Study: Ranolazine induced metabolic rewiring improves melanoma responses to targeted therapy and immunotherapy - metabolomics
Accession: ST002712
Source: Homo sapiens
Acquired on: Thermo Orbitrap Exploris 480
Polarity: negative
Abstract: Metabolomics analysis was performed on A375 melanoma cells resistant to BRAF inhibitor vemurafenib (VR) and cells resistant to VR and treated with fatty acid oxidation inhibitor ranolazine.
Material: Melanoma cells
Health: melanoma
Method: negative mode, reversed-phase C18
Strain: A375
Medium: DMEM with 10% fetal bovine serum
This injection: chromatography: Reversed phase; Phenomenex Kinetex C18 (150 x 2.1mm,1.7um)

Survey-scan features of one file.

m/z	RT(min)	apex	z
407.041	2.09	9.1e4	-
443.265	2.09	8.4e4	-
783.499	2.09	8.0e4	-
720.897	2.10	3.5e5	2
160.936	2.10	2.8e5	-
347.208	2.10	1.6e5	-
958.011	2.10	1.5e5	2
301.202	2.10	1.3e5	-
315.181	2.10	8.0e4	-
461.239	2.10	7.0e4	-
97.041	2.10	6.8e4	-
720.915	2.10	6.4e4	-
848.545	2.10	5.5e4	-
419.283	2.10	2.2e5	-
259.137	2.10	1.6e5	-
373.242	2.10	9.4e4	-
427.201	2.10	8.8e4	-
257.139	2.10	7.6e4	-
331.249	2.10	7.5e4	-
72.009	2.10	6.3e4	-
790.553	2.10	5.7e5	-
812.545	2.10	5.6e5	-
283.192	2.10	5.4e5	1
357.228	2.10	3.1e5	1
412.172	2.10	2.4e5	-
408.269	2.10	1.8e5	-
582.378	2.10	1.3e5	-
371.226	2.10	1.3e5	-
97.328	2.10	1.3e5	-
163.076	2.10	1.1e5	-
359.244	2.10	9.4e4	-
331.213	2.10	8.7e4	-
373.259	2.10	7.1e4	-
327.181	2.10	6.3e4	-
839.563	2.11	2.1e5	1
395.245	2.11	2.1e5	-
757.916	2.11	1.7e5	-
957.510	2.11	1.6e5	-
761.954	2.11	1.5e5	1
446.242	2.11	8.4e4	-
915.597	2.11	1.3e5	-
102.957	2.11	8.7e4	-
175.080	2.11	8.4e4	-
507.191	2.11	6.8e4	-
733.486	2.12	9.2e4	-
655.385	2.12	2.9e5	-
223.134	2.12	1.3e5	-
305.176	2.12	1.1e5	-
429.119	2.12	9.3e4	-
368.193	2.12	8.3e4	-
373.223	2.12	7.3e4	-
295.192	2.12	7.2e4	-
93.824	2.12	6.7e4	-
557.333	2.12	6.5e4	-
355.249	2.12	6.1e4	-
459.260	2.13	3.8e5	1
195.139	2.13	2.5e5	-
287.223	2.13	2.1e5	-
375.280	2.13	1.3e5	-
97.328	2.13	1.2e5	-
888.569	2.13	1.2e5	-
287.186	2.13	1.0e5	-
65.015	2.13	7.8e4	-
916.600	2.13	6.9e4	-
99.009	2.13	6.6e4	-
243.197	2.13	6.9e5	1
106.041	2.13	3.8e5	-
341.233	2.13	3.3e5	-
641.370	2.13	1.8e5	1
359.262	2.13	1.4e5	-
820.514	2.13	7.8e4	-
406.271	2.13	6.5e4	-
378.301	2.13	6.4e4	-
219.103	2.14	3.4e5	-
403.252	2.14	3.3e5	1
207.139	2.14	1.4e5	-
656.389	2.14	1.2e5	-
297.207	2.14	1.2e5	-
472.347	2.14	1.0e5	-
431.177	2.14	7.9e4	-
369.228	2.14	6.9e4	-
299.259	2.14	6.6e4	-
357.192	2.14	6.0e4	-
383.244	2.14	5.5e4	-
428.313	2.14	2.4e5	-
442.329	2.14	2.4e5	-
435.278	2.14	1.7e5	-
382.308	2.14	1.6e5	-
251.165	2.14	7.4e4	-
457.281	2.14	5.5e4	-
375.277	2.15	2.4e5	-
249.150	2.15	1.5e5	-
191.108	2.15	1.1e5	-
241.145	2.15	7.2e4	-
587.238	2.15	6.1e4	-
85.029	2.15	6.1e4	-
95.025	2.15	5.9e4	-
222.125	2.15	5.4e4	-
421.106	2.15	6.4e5	1
473.218	2.15	5.0e5	1
450.257	2.15	2.6e5	2
375.239	2.15	2.5e5	-
404.151	2.15	2.2e5	1
313.202	2.15	1.8e5	-
97.328	2.15	1.6e5	-
361.223	2.15	1.4e5	-
404.328	2.15	1.2e5	-
315.218	2.15	1.2e5	-
351.217	2.15	9.6e4	-
585.529	2.15	8.8e4	-
557.461	2.15	6.3e4	-
857.517	2.15	5.7e4	-
285.207	2.15	7.1e5	1
375.309	2.15	1.8e5	-
758.919	2.15	1.3e5	-
418.271	2.15	1.3e5	-
377.201	2.15	1.2e5	-
309.207	2.15	1.1e5	-
213.186	2.15	1.0e5	-
549.290	2.15	8.7e4	-
185.082	2.15	8.6e4	-
422.151	2.15	7.4e4	-
187.098	2.15	6.4e4	-
222.077	2.16	3.9e5	-
389.331	2.16	1.3e5	-
387.239	2.16	9.0e4	-
345.283	2.16	8.0e4	-
355.249	2.16	7.3e4	-
415.270	2.16	5.1e4	-
339.236	2.17	3.6e5	-
239.126	2.17	3.5e5	-
225.111	2.17	2.7e5	-
307.078	2.17	2.4e5	-
515.265	2.17	1.7e5	-
839.487	2.17	1.7e5	-
631.516	2.17	1.5e5	-
565.396	2.17	1.5e5	-
463.291	2.17	1.3e5	-
169.123	2.17	1.3e5	-
761.533	2.17	1.3e5	-
137.892	2.17	1.2e5	-
585.492	2.17	1.2e5	-
444.198	2.17	9.6e4	-
169.087	2.17	8.4e4	-
422.302	2.17	8.3e4	-
383.281	2.17	7.0e4	-
99.045	2.17	6.6e4	-
492.058	2.17	7.0e5	1
556.053	2.17	4.1e5	1
289.087	2.17	3.0e5	-
524.042	2.17	2.8e5	-
203.082	2.17	2.1e5	-
546.024	2.17	1.5e5	-
243.160	2.17	1.2e5	-
392.292	2.17	9.4e4	-
122.516	2.17	7.6e4	-
227.401	2.18	5.6e5	-
570.068	2.18	3.5e5	-
526.039	2.18	2.3e5	-
896.338	2.18	1.7e5	-
297.171	2.18	1.4e5	-
381.049	2.18	1.4e5	-
510.047	2.18	1.4e5	-
126.965	2.18	1.3e5	-
503.163	2.18	1.2e5	-
277.181	2.18	1.1e5	-
531.248	2.18	6.9e4	-
248.973	2.18	5.5e4	-
573.043	2.18	2.4e5	-
548.021	2.18	1.0e5	-
311.223	2.19	2.4e5	-
253.181	2.19	2.0e5	-
97.328	2.19	1.8e5	-
385.171	2.19	1.1e5	-
403.306	2.19	6.4e5	-
391.289	2.19	4.4e5	-
367.161	2.19	3.6e5	-
421.299	2.19	2.6e5	-
408.269	2.19	2.4e5	-
597.368	2.19	2.2e5	1
612.404	2.19	1.7e5	-
344.271	2.19	1.3e5	-
281.249	2.19	1.0e5	-
285.083	2.19	9.2e4	-
457.211	2.19	8.7e4	-
677.550	2.19	6.7e4	-
253.217	2.19	6.6e4	-
257.140	2.19	6.2e4	-
119.947	2.20	8.0e4	-
378.301	2.20	5.8e4	-
159.103	2.20	5.7e4	-
241.181	2.20	6.9e5	1
327.218	2.20	4.8e5	-
488.895	2.20	2.7e5	-
476.876	2.20	2.7e5	-
381.195	2.20	2.3e5	-
361.278	2.20	2.1e5	-
219.088	2.20	1.6e5	-
611.329	2.20	1.3e5	-
309.207	2.20	1.2e5	-
325.257	2.20	1.1e5	-
100.934	2.20	8.1e4	-
134.047	2.20	7.4e4	-
359.165	2.20	6.6e4	-
201.906	2.20	6.4e4	-
75.009	2.20	5.9e4	-
430.871	2.20	7.2e5	-
521.182	2.20	6.9e5	1
391.270	2.20	6.1e5	1
426.877	2.20	5.5e5	-
417.268	2.20	5.5e5	-
352.202	2.20	5.3e5	1
569.333	2.20	5.1e5	1
611.402	2.20	5.0e5	-
257.212	2.20	4.8e5	1
389.255	2.20	4.5e5	1
366.164	2.20	4.5e5	1
474.879	2.20	3.7e5	-
432.868	2.20	3.3e5	-
507.166	2.20	3.2e5	1
490.892	2.20	2.9e5	-
421.281	2.20	2.8e5	-
318.905	2.20	2.7e5	-
509.261	2.20	2.3e5	-
316.908	2.20	2.1e5	-
472.882	2.20	1.8e5	-
491.869	2.20	1.6e5	-
779.590	2.20	1.4e5	-
486.898	2.20	1.4e5	-
474.388	2.20	1.4e5	-
420.130	2.20	1.2e5	-
96.168	2.20	1.1e5	-
940.567	2.20	1.1e5	-
677.449	2.20	1.1e5	1
419.329	2.20	8.7e4	-
406.263	2.20	7.5e4	-
113.024	2.20	6.8e4	-
307.194	2.21	6.2e5	-
225.150	2.21	3.0e5	-
617.482	2.21	2.6e5	-
80.917	2.21	1.0e5	-
117.056	2.21	7.3e4	-
429.244	2.21	7.2e4	-
365.172	2.21	6.2e4	-
269.212	2.21	4.8e5	-
161.914	2.21	2.6e5	-
653.358	2.21	2.2e5	1
343.249	2.21	1.2e5	-
455.276	2.21	1.2e5	-
404.255	2.21	1.2e5	-
359.244	2.21	1.0e5	-
365.203	2.21	9.7e4	-
503.163	2.21	9.5e4	-
387.275	2.21	9.4e4	-
117.019	2.21	8.6e4	-
361.259	2.21	8.5e4	-
401.273	2.21	7.2e4	-
119.035	2.21	6.8e4	-
408.286	2.21	5.1e4	-
377.299	2.22	5.5e5	-
343.267	2.22	5.3e5	-
403.325	2.22	3.9e5	1
315.254	2.22	3.6e5	-
412.171	2.22	2.6e5	-
392.317	2.22	2.4e5	-
329.233	2.22	1.7e5	-
527.253	2.22	1.5e5	-
381.241	2.22	1.5e5	-
785.670	2.22	1.4e5	-
406.307	2.22	1.0e5	-
409.262	2.22	1.0e5	-
481.302	2.22	9.8e4	-
492.346	2.22	8.9e4	-
93.824	2.22	8.0e4	-
468.235	2.22	7.8e4	-
536.406	2.22	7.7e4	-
880.506	2.22	7.3e4	-
346.260	2.22	3.7e5	1
385.260	2.22	2.4e5	-
389.331	2.22	1.8e5	-
387.294	2.22	1.4e5	-
472.267	2.22	9.4e4	-
547.422	2.22	8.9e4	-
314.078	2.23	4.8e5	-
315.075	2.23	4.5e5	-
299.223	2.23	3.2e5	-
297.047	2.23	3.1e5	-
587.471	2.23	2.2e5	-
241.217	2.23	1.4e5	-
182.989	2.23	1.3e5	-
332.244	2.23	1.2e5	-
461.349	2.23	6.2e4	-
187.098	2.23	5.2e4	-
502.081	2.23	4.6e5	1
403.270	2.23	4.5e5	1
563.381	2.23	1.6e5	-
877.581	2.23	9.5e4	-
86.025	2.23	6.5e4	-
611.037	2.24	3.1e5	-
524.278	2.24	3.1e5	-
579.357	2.24	2.9e5	-
597.021	2.24	1.9e5	-
762.456	2.24	1.4e5	-
551.362	2.24	1.3e5	-
539.326	2.24	1.0e5	-
501.111	2.24	6.2e4	-
273.134	2.24	5.9e4	-
97.579	2.24	5.4e4	-
405.304	2.24	3.9e5	-
931.534	2.24	2.0e5	1
629.027	2.24	1.9e5	-
615.012	2.24	1.5e5	-
374.140	2.24	1.5e5	-
789.528	2.24	1.4e5	-
354.203	2.24	1.2e5	-
183.139	2.24	1.2e5	-
456.263	2.24	9.4e4	-
507.191	2.24	9.1e4	-
614.563	2.24	7.9e4	-
378.301	2.24	6.8e4	-
593.373	2.24	4.4e5	-
473.385	2.24	4.3e5	-
701.594	2.24	3.7e5	1
762.506	2.24	3.3e5	-
404.292	2.24	2.5e5	-
325.238	2.24	2.2e5	-
375.277	2.24	2.2e5	-
399.275	2.24	2.0e5	-
791.487	2.24	1.9e5	1
367.046	2.24	1.4e5	-
341.233	2.24	1.2e5	-
829.487	2.24	1.1e5	-
545.264	2.24	1.0e5	-
93.824	2.24	8.7e4	-
84.502	2.24	8.2e4	-
201.077	2.24	7.3e4	-
451.151	2.25	5.9e5	1
418.326	2.25	5.5e5	-
887.564	2.25	4.0e5	-
687.579	2.25	3.1e5	1
284.268	2.25	2.7e5	-
645.532	2.25	2.3e5	1
813.548	2.25	2.3e5	-
97.328	2.25	2.2e5	-
905.518	2.25	2.2e5	1
455.267	2.25	2.0e5	-
464.315	2.25	1.9e5	-
87.617	2.25	1.9e5	-
375.309	2.25	1.7e5	-
411.234	2.25	1.7e5	-
618.486	2.25	1.6e5	-
363.185	2.25	1.5e5	-
267.197	2.25	1.5e5	-
815.564	2.25	1.2e5	-
329.161	2.25	1.2e5	-
561.438	2.25	1.1e5	-
903.597	2.25	1.1e5	-
308.198	2.25	1.1e5	-
722.513	2.25	9.8e4	-
537.311	2.25	9.7e4	-
800.544	2.25	9.2e4	-
297.280	2.25	8.9e4	-
674.484	2.25	7.8e4	-
450.759	2.25	7.6e4	-
422.303	2.25	7.5e4	-
99.009	2.25	7.4e4	-
676.889	2.25	7.1e4	-
785.517	2.25	7.0e4	-
890.584	2.25	7.0e4	-
761.534	2.25	6.6e4	-
460.186	2.25	6.4e4	-
173.118	2.25	6.0e4	-
706.900	2.25	5.1e5	2
253.142	2.25	4.6e5	-
239.126	2.25	3.1e5	-
579.412	2.25	2.8e5	1
343.228	2.25	2.0e5	-
438.253	2.25	1.9e5	-
529.281	2.25	1.8e5	-
612.386	2.25	9.2e4	-
422.258	2.25	9.0e4	-
398.258	2.25	7.9e4	-
513.238	2.25	7.9e4	-
548.238	2.25	6.4e4	-
241.108	2.25	6.2e4	-
199.134	2.26	6.4e4	-
469.293	2.26	1.9e5	-
708.405	2.26	9.6e4	-
404.151	2.26	9.1e4	-
128.035	2.26	8.5e4	-
315.145	2.26	6.3e4	-
287.223	2.27	3.0e5	-
404.310	2.27	2.2e5	-
383.280	2.27	1.6e5	-
699.497	2.27	7.0e4	-
472.258	2.27	1.1e5	-
330.292	2.27	7.1e4	-
93.824	2.27	6.0e4	-
327.254	2.28	4.6e5	-
843.519	2.28	4.2e5	1
